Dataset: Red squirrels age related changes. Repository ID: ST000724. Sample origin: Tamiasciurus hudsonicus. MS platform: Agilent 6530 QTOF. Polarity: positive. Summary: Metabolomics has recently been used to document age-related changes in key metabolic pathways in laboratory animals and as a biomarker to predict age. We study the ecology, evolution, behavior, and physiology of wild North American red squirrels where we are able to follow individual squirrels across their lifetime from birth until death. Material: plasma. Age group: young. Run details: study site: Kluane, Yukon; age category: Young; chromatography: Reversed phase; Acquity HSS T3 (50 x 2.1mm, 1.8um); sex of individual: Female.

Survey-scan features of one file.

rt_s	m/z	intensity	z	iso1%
1158	979.062	6.7e3	-	-
1158	981.223	6.4e3	-	-
1158	981.654	4.1e3	-	-
1158	680.248	3.1e3	-	-
1158	373.228	3.0e3	-	-
1159	977.645	4.1e3	-	-
1159	859.061	3.4e3	-	-
1159	854.938	3.2e3	-	-
1159	513.339	6.5e3	1	34
1159	317.213	3.0e3	-	-
1160	981.639	3.0e3	-	-
1161	359.220	5.0e3	1	22
1161	233.190	3.6e3	-	-
1161	975.087	3.1e3	-	-
1162	281.174	9.5e3	1	16
1162	241.181	4.0e3	-	-
1162	387.247	3.0e3	-	-
1162	299.166	4.3e3	-	-
1163	304.231	8.2e3	1	29
1163	401.222	2.9e3	-	-
1164	929.731	4.0e3	-	-
1164	483.200	3.5e3	1	38
1165	929.483	4.6e3	-	-
1165	458.707	7.5e3	-	-
1165	929.603	5.1e3	-	-
1165	921.422	4.4e3	-	-
1165	826.206	3.6e3	-	-
1166	458.215	1.5e4	-	-
1166	523.186	1.2e4	1	32
1166	477.187	7.8e3	1	29
1166	677.319	7.7e3	2	71
1166	492.148	7.0e3	-	-
1166	421.318	6.2e3	-	-
1166	295.082	5.7e3	-	-
1166	896.428	5.1e3	2	91
1166	931.378	5.0e3	1	61
1166	316.230	4.7e3	-	-
1166	262.194	3.8e3	-	-
1166	492.146	7.9e3	-	-
1166	915.405	3.8e3	1	62
1167	493.153	1.2e4	1	30
1167	967.535	3.2e3	1	58
1168	307.157	1.1e4	1	21
1168	634.417	5.8e3	1	47
1168	406.223	4.3e3	-	-
1168	435.290	4.1e3	1	35
1168	207.102	3.2e3	-	-
1168	874.447	9.3e3	-	-
1168	423.206	3.6e3	-	-
1168	401.218	3.0e3	-	-
1169	389.201	5.0e3	1	31
1169	529.314	4.4e3	1	28
1169	875.314	2.9e3	-	-
1169	875.328	2.9e3	-	-
1170	357.206	9.7e3	1	24
1170	336.229	3.6e3	-	-
1170	976.650	3.1e3	-	-
1170	277.181	5.4e3	-	-
1171	630.327	3.2e3	1	47
1171	331.191	9.8e3	1	24
1171	438.322	4.5e3	-	-
1172	309.206	9.1e3	1	25
1172	755.717	5.1e3	-	-
1172	976.795	3.3e3	-	-
1172	632.342	6.6e3	1	37
1172	361.239	3.6e3	-	-
1173	413.266	3.8e3	-	-
1173	142.969	3.3e3	-	-
1173	977.079	2.8e3	-	-
1174	534.317	1.5e4	1	26
1174	265.178	3.9e3	-	-
1174	755.726	3.6e3	-	-
1174	976.932	3.5e3	-	-
1175	475.337	3.2e3	-	-
1175	359.217	1.2e4	1	25
1175	301.216	8.6e3	1	28
1175	338.265	4.9e3	-	-
1176	317.213	7.0e3	1	29
1176	338.263	5.2e3	-	-
1177	458.348	9.8e3	1	42
1177	249.183	3.2e3	-	-
1177	289.178	8.8e3	1	20
1177	339.250	4.1e3	1	23
1178	847.457	2.8e3	-	-
1178	263.164	1.2e4	1	18
1178	231.138	8.5e3	1	17
1178	758.364	5.3e3	-	-
1178	343.224	4.4e3	-	-
1178	536.332	3.3e3	1	34
1179	892.204	3.9e3	-	-
1179	325.201	3.0e3	-	-
1179	298.273	4.4e3	-	-
1179	181.124	3.4e3	-	-
1180	121.099	3.0e3	-	-
1180	237.184	3.5e3	-	-
1180	267.194	3.3e3	-	-
1181	850.186	5.8e3	-	-
1181	983.679	1.5e4	1	67
1181	357.208	5.7e3	-	-
1181	565.306	4.8e3	1	42
1181	596.364	4.2e3	-	-
1182	311.220	4.9e3	-	-
1182	275.166	2.9e3	-	-
1182	414.321	3.1e3	-	-
1184	606.341	1.3e4	1	38
1184	140.993	3.2e3	-	-
1184	285.222	5.9e3	1	26
1184	404.338	5.2e3	-	-
1185	396.312	1.0e4	1	29
1185	849.569	4.0e3	-	-
1185	971.783	3.5e3	-	-
1186	331.191	1.8e4	1	20
1186	513.321	1.4e4	1	32
1186	277.181	4.1e3	-	-
1186	455.316	3.8e3	-	-
1186	874.453	3.2e3	-	-
1186	999.100	3.1e3	-	-
1187	291.197	1.3e4	1	28
1187	359.211	8.9e3	1	24
1187	971.507	7.6e3	-	-
1187	594.387	5.7e3	1	38
1187	479.337	4.5e3	1	38
1187	395.212	4.2e3	1	27
1187	209.190	2.8e3	-	-
1188	267.194	1.3e4	1	16
1188	227.201	9.6e3	1	18
1188	399.201	8.8e3	1	21
1188	191.180	4.0e3	-	-
1188	237.185	6.4e3	-	-
1188	315.234	5.3e3	1	29
1188	341.227	4.3e3	-	-
1188	281.179	3.9e3	-	-
1189	849.943	6.5e3	-	-
1189	430.245	5.0e3	1	31
1189	281.175	3.7e3	-	-
1190	722.224	3.8e3	-	-
1190	313.237	3.1e3	-	-
1191	357.206	1.2e4	1	27
1191	337.234	9.1e3	1	22
1191	303.230	2.9e3	-	-
1191	221.154	2.9e3	-	-
1192	235.170	1.3e4	1	16
1192	372.311	5.1e3	-	-
1192	606.344	1.2e4	1	34
1192	263.164	6.7e3	1	19
1192	999.370	3.6e3	-	-
1193	441.317	2.8e3	-	-
1194	849.812	4.6e3	-	-
1194	143.961	9.7e3	-	-
1195	258.279	3.2e3	-	-
1196	291.193	1.5e4	1	20
1196	251.199	8.6e3	1	22
1196	249.156	5.1e3	-	-
1196	145.955	4.2e3	-	-
1196	849.697	3.7e3	-	-
1196	140.994	3.3e3	-	-
1196	385.291	3.1e3	-	-
1197	279.197	5.7e3	-	-
1197	257.214	3.3e3	-	-
1198	184.987	8.0e3	-	-
1198	265.178	6.7e3	-	-
1199	301.181	6.1e3	1	29
1199	420.280	5.2e3	-	-
1199	296.222	5.1e3	-	-
1199	587.359	3.2e3	1	46
1199	389.265	4.3e3	1	35
1200	401.232	4.0e3	-	-
1200	194.092	3.2e3	-	-
1201	311.129	2.9e3	-	-
1201	851.550	1.8e4	1	54
1201	606.336	8.7e3	1	42
1201	375.250	5.3e3	-	-
1201	622.304	4.5e3	1	42
1201	366.251	4.3e3	-	-
1202	961.698	1.8e4	1	65
1202	445.331	9.4e3	1	34
1202	463.342	8.0e3	-	-
1202	433.178	3.8e3	-	-
1202	526.411	3.0e3	1	36
1202	339.251	5.0e3	1	23
1202	299.120	3.5e3	-	-
1202	405.276	3.4e3	1	26
1202	624.311	3.4e3	1	38
1202	612.293	3.3e3	-	-
1202	252.128	3.1e3	-	-
1202	361.236	2.9e3	-	-
1203	437.215	3.6e3	-	-
1204	309.187	3.6e3	1	30
1204	281.175	3.0e3	-	-
1205	158.998	8.0e3	-	-
1205	99.970	3.8e3	-	-
1205	331.250	4.4e3	-	-
1206	330.251	1.7e4	-	-
1206	356.280	8.1e3	-	-
1206	425.196	7.5e3	1	28
1206	289.179	1.5e4	1	18
1206	249.185	1.3e4	1	17
1206	189.164	3.4e3	-	-
1208	267.194	6.4e3	1	17
1208	538.252	5.4e3	1	39
1208	227.200	5.4e3	1	19
1209	544.270	4.1e3	-	-
1209	522.287	1.2e4	1	31
1210	482.301	5.1e3	-	-
1211	461.226	3.5e3	-	-
1211	186.983	3.4e3	-	-
1212	389.262	3.0e3	-	-
1212	454.314	3.0e3	-	-
1212	129.055	8.8e3	-	-
1212	305.173	8.6e3	1	24
1212	147.066	7.2e3	-	-
1213	259.189	9.7e3	1	18
1213	399.183	4.1e3	-	-
1213	167.020	3.6e3	-	-
1214	301.144	6.3e3	-	-
1214	365.138	3.1e3	-	-
1214	357.276	4.5e3	-	-
1214	301.214	2.9e3	-	-
1215	241.181	1.4e4	1	17
1215	295.227	7.6e3	-	-
1215	635.376	4.4e3	1	35
1215	277.215	3.3e3	-	-
1215	577.375	3.1e3	1	39
1215	181.158	3.1e3	-	-
1216	267.193	5.5e3	-	-
1217	411.215	1.1e4	1	26
1217	389.235	6.6e3	1	29
1217	291.195	3.8e3	-	-
1217	167.015	3.3e3	-	-
1217	310.236	3.0e3	-	-
1218	251.199	2.8e3	1	23
1218	225.149	1.3e4	1	17
1218	227.199	3.0e3	-	-
1219	437.219	3.0e3	-	-
1219	397.225	2.9e3	-	-
1220	415.283	5.6e3	1	28
1220	403.247	5.2e3	-	-
1220	415.280	4.3e3	1	36
1220	357.206	3.0e3	1	37
1221	425.231	9.9e3	1	27
1221	407.184	4.3e3	1	27
1221	958.011	3.1e3	-	-
1221	957.461	4.7e3	-	-
1221	317.211	3.6e3	-	-
1222	955.463	6.9e3	-	-
1222	385.227	6.2e3	1	28
1222	953.013	1.3e4	-	-
1222	953.237	1.1e4	-	-
1222	953.460	6.1e3	-	-
1222	955.677	5.5e3	-	-
1222	855.716	2.9e3	-	-
1223	950.795	1.5e4	-	-
1223	950.912	1.2e4	-	-
1223	953.344	8.8e3	-	-
1223	951.139	5.6e3	-	-
1223	951.017	8.3e3	-	-
1223	955.800	4.8e3	1	75
1223	957.898	3.0e3	-	-
1224	538.352	3.2e3	-	-
1225	957.686	3.3e3	-	-
1226	369.228	9.0e3	1	23
1226	404.264	8.0e3	-	-
1226	244.228	5.8e3	-	-
1226	211.205	4.2e3	-	-
1227	295.192	6.4e3	1	18
1227	211.207	3.6e3	-	-
1227	972.886	3.3e3	-	-
1228	251.200	4.6e3	1	21
1228	971.224	2.9e3	-	-
1228	317.212	6.4e3	1	25
1228	291.195	6.3e3	1	21
1229	365.228	3.8e3	1	24
1229	413.265	7.3e3	1	27
1230	337.236	1.7e4	1	23
1230	413.269	7.6e3	1	26
1230	499.303	6.2e3	1	44
1230	126.978	4.7e3	-	-
1230	391.282	3.4e3	1	33
1230	608.399	2.8e3	-	-
1231	503.335	5.1e3	1	32
1231	405.276	2.9e3	1	43
1232	200.200	5.7e3	-	-
1232	149.132	4.3e3	-	-
1232	443.215	3.8e3	-	-
1232	109.101	3.6e3	-	-
1232	335.221	8.9e3	1	16
1232	422.318	7.6e3	-	-
1232	437.189	7.5e3	1	28
1232	453.159	4.8e3	-	-
1232	121.099	4.3e3	1	14
1232	455.160	3.7e3	1	31
1232	232.998	3.6e3	-	-
1232	95.086	3.2e3	-	-
1233	229.180	9.7e3	-	-
1233	172.977	6.3e3	-	-
1234	365.138	7.8e3	1	23
1235	355.265	4.9e3	-	-
1236	373.274	1.0e4	1	28
1236	839.565	4.4e3	1	53
1236	356.265	5.1e3	-	-
1237	301.217	1.2e4	1	23
1237	992.849	9.3e3	-	-
1237	995.220	4.9e3	2	81
1237	996.724	3.2e3	-	-
1237	456.336	2.9e3	-	-
1238	989.986	1.6e4	-	-
1238	992.860	1.1e4	-	-
1238	992.974	8.0e3	-	-
1238	990.360	7.6e3	-	-
1238	995.480	5.7e3	1	50
1238	990.474	5.7e3	-	-
1238	994.857	5.4e3	1	47
1238	989.804	1.4e4	-	-
1238	990.105	1.3e4	-	-
1238	990.232	1.1e4	-	-
1238	993.102	6.2e3	-	-
1238	995.106	4.9e3	2	84
1238	996.969	2.9e3	-	-
1239	996.604	3.0e3	-	-
1239	997.725	2.8e3	-	-
1239	450.133	3.7e3	1	35
1241	319.227	1.5e4	1	24
1241	695.448	3.0e3	1	58
1242	357.277	5.9e3	1	28
1242	401.231	5.8e3	1	26
1242	675.425	3.0e3	1	61
1242	317.211	1.1e4	1	26
1242	339.200	8.3e3	-	-
1242	415.282	6.1e3	1	30
1243	300.290	1.4e4	1	26
1245	443.243	9.0e3	1	30
1245	291.194	5.0e3	-	-
1247	158.999	5.7e3	-	-
1247	126.978	5.2e3	-	-
1247	293.209	3.1e3	-	-
1248	355.245	4.0e3	1	31
1248	279.163	1.3e4	1	18
1248	149.023	6.1e3	-	-
1248	392.265	3.9e3	1	34
1248	459.195	2.9e3	-	-
1248	207.096	2.8e3	-	-
1249	299.203	3.8e3	-	-
1250	281.211	3.3e3	-	-
1250	373.230	5.0e3	-	-
1251	211.110	4.0e3	-	-
1252	939.671	5.0e3	-	-
1252	469.326	3.9e3	-	-
1252	468.328	1.1e4	-	-
1252	844.760	6.0e3	-	-
1252	939.981	3.9e3	-	-
1252	428.337	3.3e3	1	37
1253	335.125	9.7e3	-	-
1253	428.334	3.0e3	1	41
1253	929.119	5.3e3	-	-
1253	281.246	4.3e3	-	-
1253	313.143	4.0e3	-	-
1254	753.496	3.3e3	-	-
1254	855.790	2.9e3	-	-
1254	852.526	5.8e3	-	-
1254	854.252	5.1e3	-	-
1255	852.116	1.3e4	-	-
1255	942.372	4.6e3	-	-
1255	944.464	2.8e3	-	-
1256	463.270	2.9e3	-	-
1256	939.478	8.9e3	-	-
1257	409.200	8.3e3	1	25
1257	387.219	7.8e3	1	26
1257	941.069	4.7e3	-	-
1258	916.600	5.0e3	-	-
1258	469.293	1.8e4	1	32
1258	279.162	1.1e4	1	21
1258	205.086	7.1e3	1	16
1258	915.596	5.2e3	-	-
1258	149.023	4.6e3	-	-
1258	579.294	2.9e3	-	-
1259	447.313	1.4e4	1	35
1259	429.301	3.0e3	-	-
1259	454.292	3.8e3	1	35
1260	353.231	4.1e3	1	25
1261	651.368	3.5e3	1	40
1262	486.379	5.7e3	1	33
1263	301.215	9.9e3	1	22
1263	339.239	2.9e3	-	-
1264	305.244	4.9e3	1	27
1265	385.223	7.8e3	1	23
1265	345.239	7.0e3	-	-
1265	159.003	3.2e3	-	-
1265	501.319	8.3e3	1	29
1265	305.247	5.1e3	1	26
1266	378.240	1.6e4	1	26
1266	239.165	1.1e4	1	15
1266	197.190	3.7e3	-	-
1266	372.275	2.8e3	-	-
1267	381.264	8.6e3	1	24
1267	302.306	5.6e3	-	-
1267	363.253	4.1e3	-	-
1268	424.342	5.1e3	1	29
1268	973.493	2.9e3	-	-
1269	873.940	1.2e4	-	-
1270	874.041	1.0e4	-	-
